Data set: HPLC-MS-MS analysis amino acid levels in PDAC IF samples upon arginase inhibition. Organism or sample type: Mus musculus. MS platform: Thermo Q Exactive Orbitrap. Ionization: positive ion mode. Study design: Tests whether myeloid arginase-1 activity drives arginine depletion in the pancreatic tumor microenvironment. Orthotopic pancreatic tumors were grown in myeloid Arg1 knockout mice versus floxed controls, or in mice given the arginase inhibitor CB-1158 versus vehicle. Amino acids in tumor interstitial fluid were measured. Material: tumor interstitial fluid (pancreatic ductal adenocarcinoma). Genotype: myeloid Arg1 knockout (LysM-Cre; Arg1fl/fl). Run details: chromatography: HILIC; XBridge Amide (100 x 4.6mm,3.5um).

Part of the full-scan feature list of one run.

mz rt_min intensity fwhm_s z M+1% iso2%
464.336 4.51 1.1e5 6 - - -
358.243 4.51 1.1e5 15 - - -
343.295 4.51 1.1e5 6 - - -
335.146 4.51 1.0e5 22 - - -
299.149 4.51 1.0e5 10 - - -
268.204 4.51 1.0e5 6 - - -
401.262 4.51 1.0e5 4 - - -
423.275 4.51 9.7e4 6 - - -
314.217 4.51 9.2e4 9 - - -
232.191 4.51 8.6e4 7 - - -
379.248 4.51 8.2e4 6 - - -
302.305 4.51 8.2e4 6 - - -
200.237 4.51 8.1e4 7 - - -
253.264 4.51 7.7e4 6 - - -
408.222 4.51 6.6e4 6 - - -
161.993 4.51 6.4e4 15 - - -
124.083 4.51 5.4e4 6 - - -
185.128 4.51 5.3e4 9 - - -
151.061 4.51 2.6e4 34 - - -
301.285 4.54 1.9e5 7 - - -
290.244 4.54 1.6e5 9 - - -
331.205 4.54 1.5e5 6 - - -
233.201 4.54 1.3e5 7 - - -
489.314 4.54 1.2e5 6 - - -
288.301 4.54 9.9e4 7 - - -
279.647 4.54 8.3e4 7 - - -
288.160 4.54 7.3e4 7 - - -
291.647 4.54 4.7e4 7 - - -
154.123 4.54 3.0e4 22 - - -
415.211 4.56 5.3e5 6 1 25 -
199.039 4.56 5.0e5 47 - - -
453.167 4.56 4.8e5 6 - - -
203.223 4.56 2.8e5 13 - - -
114.091 4.56 2.2e5 35 - - -
262.201 4.56 1.7e5 18 - - -
240.065 4.56 1.4e5 24 - - -
158.012 4.56 1.2e5 22 - - -
139.018 4.56 1.0e5 24 - - -
339.017 4.56 9.2e4 16 - - -
104.107 4.56 8.7e4 16 - - -
166.051 4.56 7.6e4 47 - - -
242.053 4.56 7.6e4 22 - - -
390.320 4.56 7.5e4 9 - - -
226.048 4.56 5.5e4 21 - - -
225.072 4.59 5.3e4 19 - - -
224.088 4.59 4.2e4 19 - - -
206.077 4.61 1.8e5 41 - - -
198.010 4.61 1.1e5 27 - - -
218.033 4.61 7.5e4 26 - - -
98.975 4.61 6.6e4 25 - - -
182.026 4.61 5.4e4 36 - - -
215.223 4.61 4.6e4 12 - - -
197.960 4.61 4.1e4 18 - - -
112.112 4.61 4.0e4 16 - - -
188.176 4.61 3.7e4 24 - - -
204.967 4.61 3.2e4 22 - - -
184.045 4.61 3.2e4 13 - - -
254.961 4.61 3.1e4 18 - - -
124.024 4.61 3.0e4 19 - - -
209.987 4.61 2.8e4 19 - - -
379.994 4.61 2.7e4 10 - - -
147.162 4.61 2.7e4 10 - - -
237.979 4.64 6.3e5 22 - - -
200.023 4.64 5.8e5 21 1 6 -
278.955 4.64 3.9e5 21 1 8 8
294.929 4.64 2.7e5 22 - - -
196.952 4.64 2.3e5 22 - - -
129.139 4.64 2.1e5 16 - - -
262.982 4.64 1.6e5 19 - - -
185.021 4.64 1.5e5 25 - - -
183.061 4.64 1.2e5 25 - - -
180.978 4.64 1.2e5 22 - - -
167.048 4.64 9.2e4 24 - - -
376.932 4.64 8.6e4 21 - - -
213.934 4.64 8.5e4 24 - - -
297.991 4.64 8.2e4 22 - - -
296.927 4.64 6.0e4 18 - - -
239.977 4.64 5.5e4 27 - - -
181.022 4.64 5.3e4 13 - - -
354.941 4.64 4.8e4 15 - - -
254.911 4.64 4.7e4 18 - - -
206.027 4.64 4.3e4 18 - - -
238.988 4.64 3.7e4 18 - - -
344.984 4.64 3.6e4 16 - - -
338.967 4.64 3.3e4 13 - - -
189.890 4.64 3.2e4 18 - - -
214.943 4.64 3.2e4 24 - - -
215.931 4.64 3.1e4 18 - - -
179.035 4.64 3.0e4 13 - - -
216.940 4.64 2.5e4 18 - - -
218.943 4.66 5.7e5 31 1 5 14
202.969 4.66 3.6e5 31 - - -
186.995 4.66 1.5e5 27 - - -
300.946 4.66 9.6e4 28 - - -
360.958 4.66 9.4e4 21 - - -
181.020 4.66 6.3e4 21 - - -
284.972 4.66 6.0e4 25 - - -
316.920 4.66 6.0e4 28 - - -
230.916 4.66 4.6e4 19 - - -
156.984 4.66 4.0e4 51 - - -
246.784 4.66 3.8e4 25 - - -
94.930 4.66 3.5e4 19 - - -
244.787 4.66 3.4e4 28 - - -
270.885 4.66 2.8e4 16 - - -
436.944 4.66 2.8e4 18 - - -
262.758 4.66 2.6e4 22 - - -
170.854 4.69 4.6e4 25 - - -
192.231 4.69 4.5e4 69 - - -
172.851 4.69 3.6e4 31 - - -
188.825 4.69 3.3e4 19 - - -
232.914 4.69 3.2e4 22 - - -
259.213 4.69 2.7e4 16 - - -
186.828 4.71 4.5e4 24 - - -
319.172 4.74 4.4e4 16 - - -
110.060 4.76 3.0e4 52 - - -
124.087 4.79 5.6e5 73 1 6 3
114.893 4.79 3.1e5 36 - - -
153.090 4.79 2.4e5 46 - - -
155.087 4.79 7.6e4 36 - - -
125.107 4.79 2.6e4 44 - - -
117.113 4.81 2.3e5 46 - - -
245.115 4.81 5.9e4 108 - - -
192.167 4.81 5.5e4 12 - - -
127.123 4.81 3.4e4 98 - - -
327.381 4.94 4.0e4 30 - - -
271.806 4.96 4.6e4 30 - - -
81.047 4.96 3.6e4 21 - - -
287.780 4.96 3.5e4 24 - - -
434.312 4.98 1.4e5 49 - - -
255.832 4.98 2.7e4 35 - - -
432.181 5.01 2.6e4 19 - - -
246.152 5.03 6.1e4 18 - - -
387.255 5.03 4.4e4 9 - - -
289.777 5.03 3.2e4 27 - - -
80.037 5.03 2.9e4 52 - - -
120.081 5.03 2.7e4 52 - - -
298.346 5.06 3.5e5 16 1 19 -
464.129 5.06 1.7e5 16 - - -
465.123 5.06 1.2e5 16 1 22 -
215.845 5.06 3.5e4 38 - - -
431.177 5.08 1.8e5 15 - - -
448.155 5.08 1.4e5 16 - - -
431.239 5.08 1.0e5 12 - - -
213.847 5.08 7.8e4 38 - - -
96.802 5.08 5.0e4 15 - - -
199.870 5.08 3.7e4 35 - - -
273.803 5.08 3.7e4 40 - - -
184.060 5.08 3.2e4 12 - - -
372.757 5.08 3.0e4 25 - - -
482.404 5.08 2.6e4 22 - - -
298.824 5.11 9.4e4 22 - - -
197.873 5.11 9.3e4 38 - - -
360.362 5.11 8.2e4 25 1 36 -
181.899 5.11 5.4e4 37 - - -
229.141 5.11 2.9e4 52 - - -
270.315 5.18 1.5e5 15 1 17 -
225.029 5.18 1.3e5 22 - - -
286.249 5.18 8.6e4 55 - - -
309.869 5.18 5.2e4 12 - - -
299.161 5.18 5.1e4 15 - - -
180.109 5.18 4.8e4 24 - - -
242.864 5.18 4.2e4 15 - - -
82.042 5.18 3.3e4 114 - - -
226.890 5.18 3.3e4 13 - - -
356.783 5.18 3.0e4 25 - - -
401.773 5.18 2.5e4 7 - - -
240.866 5.20 2.3e5 16 - - -
224.892 5.20 1.9e5 15 - - -
325.843 5.20 1.0e5 10 - - -
232.137 5.20 4.9e4 9 - - -
426.795 5.20 4.7e4 10 - - -
314.798 5.20 4.6e4 22 - - -
300.822 5.20 4.0e4 19 - - -
148.993 5.20 3.9e4 20 - - -
86.024 5.20 3.9e4 111 - - -
383.802 5.20 3.8e4 15 - - -
192.174 5.20 3.6e4 12 - - -
399.775 5.20 3.5e4 16 - - -
410.821 5.20 3.0e4 7 - - -
125.939 5.20 2.8e4 19 - - -
374.754 5.20 2.7e4 28 - - -
341.817 5.23 6.8e4 12 - - -
282.279 5.23 5.4e4 10 - - -
459.271 5.23 3.2e4 9 - - -
394.352 5.23 2.7e4 37 - - -
327.841 5.23 2.5e4 6 - - -
123.941 5.25 3.3e5 21 - - -
300.289 5.25 2.9e5 12 1 19 -
258.279 5.25 1.4e5 10 - - -
290.243 5.25 1.4e5 10 - - -
141.913 5.25 1.3e5 21 - - -
314.217 5.25 1.1e5 10 - - -
214.180 5.25 1.0e5 18 - - -
335.146 5.25 9.5e4 13 - - -
208.918 5.25 7.8e4 16 - - -
184.003 5.25 7.4e4 19 - - -
107.967 5.25 7.3e4 26 - - -
291.120 5.25 7.0e4 16 - - -
250.201 5.25 6.7e4 10 - - -
275.146 5.25 6.1e4 9 - - -
